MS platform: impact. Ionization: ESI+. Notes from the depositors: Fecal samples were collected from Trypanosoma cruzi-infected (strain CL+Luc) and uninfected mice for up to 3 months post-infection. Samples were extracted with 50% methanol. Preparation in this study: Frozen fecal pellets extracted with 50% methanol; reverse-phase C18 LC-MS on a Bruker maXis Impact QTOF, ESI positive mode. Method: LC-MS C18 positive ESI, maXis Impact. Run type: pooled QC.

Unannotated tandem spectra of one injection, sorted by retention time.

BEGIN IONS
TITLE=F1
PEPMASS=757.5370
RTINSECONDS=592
117.0957 100
175.1366 98
438.2903 78
447.2954 85
467.3123 71
496.3321 73
505.3379 81
563.3785 73
679.4630 70
737.5045 79
END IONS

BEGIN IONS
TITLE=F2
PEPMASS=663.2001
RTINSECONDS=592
87.0502 9
117.0977 14
233.1769 10
432.2697 9
438.2879 8
447.2902 8
505.3338 8
525.3571 7
613.4120 7
663.2012 100
END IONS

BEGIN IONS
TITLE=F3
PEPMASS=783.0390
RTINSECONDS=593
87.0495 64
117.0962 30
175.1376 21
203.1311 21
764.1942 31
764.5281 47
764.8619 23
779.2065 100
779.5381 91
779.8698 52
END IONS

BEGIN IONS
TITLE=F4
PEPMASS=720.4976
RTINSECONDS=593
87.0493 56
99.0854 37
117.0956 75
133.0912 37
157.1254 36
175.1363 47
233.1755 29
563.3709 29
591.3867 36
720.4963 100
END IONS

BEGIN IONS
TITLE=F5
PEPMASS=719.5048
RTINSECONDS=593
108.0899 11
117.0956 24
157.1241 26
175.1360 13
215.1700 10
233.1777 10
424.2800 10
438.2858 9
613.4027 11
719.4966 100
END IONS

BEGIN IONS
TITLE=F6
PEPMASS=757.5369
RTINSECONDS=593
117.0957 100
175.1379 61
438.2892 61
447.2941 62
467.3105 63
505.3352 58
525.3522 54
563.3781 54
621.4186 55
737.5023 54
END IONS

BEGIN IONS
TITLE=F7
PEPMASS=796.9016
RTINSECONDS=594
99.0854 56
117.0950 99
175.1361 100
186.1277 69
233.1766 59
438.2890 56
467.3091 75
489.3209 56
563.3779 68
793.4916 79
END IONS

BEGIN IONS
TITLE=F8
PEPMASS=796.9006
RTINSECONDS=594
99.0867 53
117.0960 100
175.1376 48
233.1758 53
431.2823 47
489.3247 54
554.3728 48
576.3886 45
583.3925 45
793.4963 55
END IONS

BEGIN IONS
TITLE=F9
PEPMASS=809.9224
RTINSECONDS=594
99.0858 45
117.0953 100
157.1264 46
175.1372 67
438.2905 47
447.2990 42
453.2955 48
467.3099 41
511.3344 41
598.4016 39
END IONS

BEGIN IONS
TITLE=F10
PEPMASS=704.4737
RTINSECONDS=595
99.0853 12
115.0803 10
117.0963 11
157.1261 19
175.1374 16
525.3556 9
554.3724 8
681.4619 10
685.2153 13
704.4705 100
END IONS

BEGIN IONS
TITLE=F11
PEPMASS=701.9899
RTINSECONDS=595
157.1262 37
684.9630 26
698.4562 32
698.9585 55
699.2260 33
699.4670 94
699.7238 100
699.9717 90
700.2178 30
700.4757 46
END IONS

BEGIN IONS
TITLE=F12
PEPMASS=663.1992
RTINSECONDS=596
108.0906 8
117.0947 14
157.1276 7
175.1374 10
389.2563 9
438.2938 9
447.2966 8
490.3145 11
496.3259 8
663.1996 100
END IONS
